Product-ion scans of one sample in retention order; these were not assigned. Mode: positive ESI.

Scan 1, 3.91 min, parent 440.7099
62.9286/100%
70.0648/83%
168.1377/57%
77.0376/46%
89.0593/41%
64.9271/35%
67.0539/35%
79.0541/31%
88.0749/30%
71.0489/28%
91.0539/24%
69.0700/24%
81.0695/22%
87.0433/22%
95.0845/20%
73.0275/20%
71.0851/14%
105.0694/14%
123.0806/13%
68.0490/13%
155.0690/12%
133.0858/12%
109.1016/11%
65.0383/10%
93.0690/10%
90.9750/10%
106.0643/10%
83.0495/10%
106.0848/10%
107.0851/10%
80.0542/9%
109.0662/9%
73.0650/9%
94.0629/8%
80.9477/8%
83.0851/8%

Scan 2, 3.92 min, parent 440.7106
62.9285/100%
70.0650/94%
168.1371/90%
89.0590/64%
64.9261/53%
77.0380/44%
67.0537/39%
91.0535/38%
87.0440/35%
88.0752/31%
71.0481/30%
81.0695/30%
79.0532/30%
95.0849/28%
69.0692/22%
93.0690/17%
123.0793/17%
126.1269/17%
65.0378/16%
81.0329/16%
71.0853/15%
99.0446/15%
133.0857/14%
73.0273/13%
113.0592/13%
107.0852/13%
121.1000/13%
109.0996/12%
95.0481/12%
105.0701/11%
90.9751/11%
122.9238/11%
97.0651/10%
101.0583/10%
83.0848/10%
80.0505/10%

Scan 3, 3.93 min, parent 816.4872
816.4872/100%
168.1370/98%
126.1273/37%
81.0332/30%
798.4741/29%
219.1365/25%
154.1198/21%
125.0588/15%
251.1263/14%
151.1111/14%
95.0466/12%
121.0645/12%
762.4513/11%
149.0952/11%
780.4606/10%
263.1635/10%
109.0622/10%
319.1520/9%
193.0855/8%
690.4135/7%
193.1212/7%
135.0777/7%
163.0759/6%
112.1089/6%
799.4769/6%
152.1119/6%
187.1089/6%
133.0999/5%
245.1536/5%
229.1538/5%
58.0393/5%
69.0670/5%
151.0706/5%
203.1421/5%
139.0722/5%
189.1270/4%

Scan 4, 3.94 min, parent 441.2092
168.1374/100%
62.9286/81%
70.0648/50%
89.0590/37%
77.0380/34%
64.9263/30%
67.0539/28%
91.0536/24%
73.0281/20%
151.1115/18%
169.1400/17%
71.0490/16%
81.0685/16%
79.0538/16%
71.0851/15%
87.0435/15%
93.0686/13%
69.0684/12%
95.0843/12%
133.0861/11%
88.0753/10%
81.0328/10%
126.1267/10%
105.0689/9%
65.0382/9%
123.0787/9%
84.9591/9%
251.1280/9%
90.9760/8%
97.0650/8%
109.1007/8%
107.0842/8%
125.0602/8%
95.0493/8%
115.0523/7%
107.0487/7%

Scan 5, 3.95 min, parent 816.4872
816.4865/100%
168.1378/81%
798.4731/48%
81.0327/35%
126.1265/25%
219.1349/23%
154.1201/22%
151.1107/19%
189.1252/18%
125.0572/18%
149.0931/16%
163.0742/14%
245.1534/13%
780.4656/12%
193.1216/12%
95.0479/11%
71.0700/11%
133.0613/10%
293.1334/10%
799.4734/9%
690.4207/8%
57.0670/8%
69.0334/8%
112.1113/8%
93.0673/8%
152.1055/7%
177.1244/7%
215.1752/7%
247.1303/7%
139.0722/7%
220.1640/7%
243.1703/7%
91.0529/7%
251.1271/6%
762.4587/6%
109.0640/6%

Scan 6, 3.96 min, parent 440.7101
62.9285/100%
70.0645/85%
168.1371/63%
89.0589/52%
77.0382/37%
64.9265/37%
67.0541/32%
87.0439/26%
88.0752/26%
81.0698/25%
123.0792/19%
79.0534/19%
91.0530/18%
69.0687/17%
65.0385/17%
71.0491/17%
169.1413/15%
73.0277/14%
107.0847/13%
93.0686/13%
95.0848/12%
80.0516/12%
190.9110/11%
105.0680/10%
133.0858/10%
99.0425/10%
90.9751/10%
83.0848/10%
155.0697/10%
97.0642/10%
69.0330/9%
101.0587/8%
83.0499/8%
81.0327/8%
71.0851/8%
251.1268/8%

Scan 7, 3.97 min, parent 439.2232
70.0580/100%
62.9222/89%
89.0503/50%
67.0471/42%
64.9205/41%
77.0301/39%
91.0445/39%
79.0455/34%
88.0668/34%
168.1201/28%
81.0607/27%
87.0345/27%
95.0762/22%
69.0624/22%
93.0601/22%
65.0318/17%
73.0206/17%
71.0777/16%
97.0563/15%
105.0595/14%
123.0672/14%
71.0411/12%
80.0441/12%
83.0774/12%
133.0719/10%
119.0731/10%
190.8930/10%
109.0899/9%
169.1254/9%
68.0438/9%
99.0344/9%
69.0261/8%
121.0863/8%
90.9661/8%
159.0510/8%
101.0491/8%

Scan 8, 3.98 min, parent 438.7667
70.0646/100%
62.9286/87%
88.0747/44%
89.0594/40%
64.9265/36%
77.0379/36%
67.0539/31%
91.0535/27%
87.0437/25%
81.0695/25%
79.0538/22%
71.0483/20%
93.0694/17%
133.0851/17%
168.1376/17%
71.0843/17%
65.0377/15%
69.0695/14%
105.0683/13%
73.0279/11%
80.0530/10%
90.9755/10%
95.0848/10%
123.0803/10%
107.0842/10%
107.0486/10%
101.0585/9%
159.0651/8%
155.0712/8%
62.0594/8%
73.0645/8%
129.0679/8%
106.0644/8%
95.0496/7%
139.9128/7%
109.0986/7%

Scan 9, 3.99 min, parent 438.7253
70.0584/100%
62.9226/92%
89.0507/47%
64.9207/41%
77.0306/38%
88.0669/37%
91.0450/29%
79.0457/29%
71.0416/29%
67.0470/27%
87.0351/26%
69.0622/25%
95.0762/23%
71.0776/19%
81.0618/18%
123.0683/16%
73.0211/15%
93.0590/14%
168.1219/14%
65.0320/13%
97.0552/12%
84.9509/12%
90.9675/11%
83.0773/11%
109.0891/9%
105.0598/9%
133.0733/8%
133.0846/8%
85.0567/8%
113.0485/8%
60.0388/8%
80.0433/8%
99.0348/8%
95.0410/8%
139.8988/8%
124.0695/7%

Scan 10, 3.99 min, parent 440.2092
70.0646/100%
62.9282/88%
89.0590/61%
88.0750/42%
77.0381/39%
67.0536/38%
64.9264/32%
79.0539/30%
81.0693/28%
87.0435/26%
91.0543/25%
69.0695/22%
73.0275/18%
65.0373/17%
95.0846/15%
105.0693/15%
93.0692/15%
71.0478/14%
71.0848/14%
90.9769/14%
133.0839/14%
123.0786/12%
83.0841/12%
99.0429/11%
80.0507/11%
109.0653/10%
168.1372/9%
69.0327/9%
107.0481/9%
68.0482/9%
97.0649/9%
124.0811/9%
80.9465/9%
109.1009/9%
107.0811/9%
83.0486/9%

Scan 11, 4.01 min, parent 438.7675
62.9287/100%
70.0643/71%
89.0592/46%
64.9266/42%
67.0535/36%
77.0378/35%
88.0748/33%
91.0535/28%
87.0434/28%
71.0484/22%
81.0692/21%
79.0523/19%
69.0691/19%
93.0687/18%
73.0276/18%
95.0845/18%
65.0382/16%
105.0691/13%
133.0838/13%
123.0794/11%
71.0849/11%
109.0995/11%
90.9756/10%
97.0647/9%
106.0642/9%
80.0537/9%
168.1375/9%
117.0672/9%
133.0997/8%
73.0645/8%
85.0289/8%
84.9591/8%
121.0648/7%
102.0652/7%
94.0653/7%
99.0435/7%

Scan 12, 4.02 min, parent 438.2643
62.9284/100%
89.0591/66%
70.0645/54%
77.0383/45%
64.9268/40%
91.0533/39%
67.0535/36%
88.0753/29%
79.0534/26%
81.0690/24%
69.0697/22%
95.0847/20%
87.0432/19%
73.0283/19%
71.0488/18%
93.0684/15%
133.0857/15%
90.9756/14%
123.0798/14%
105.0693/13%
80.0506/13%
65.0380/13%
83.0482/13%
109.0991/11%
71.0855/11%
107.0854/11%
97.0643/10%
106.0661/9%
139.9131/9%
155.0711/9%
68.0494/9%
69.0334/9%
84.9592/9%
95.0463/9%
109.0666/9%
94.0646/8%

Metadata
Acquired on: 6540 Q-TOF LC/MS
Preparation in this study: Purified toxin standards analysed by reverse-phase LC-MS/MS on an Agilent 6540 Q-TOF.
Run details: run type: standard; material: azaspiracid AZA-34
Project: MetaboLights MTBLS599 - GNPS Marine toxins spectral database for dereplication purpose
Repository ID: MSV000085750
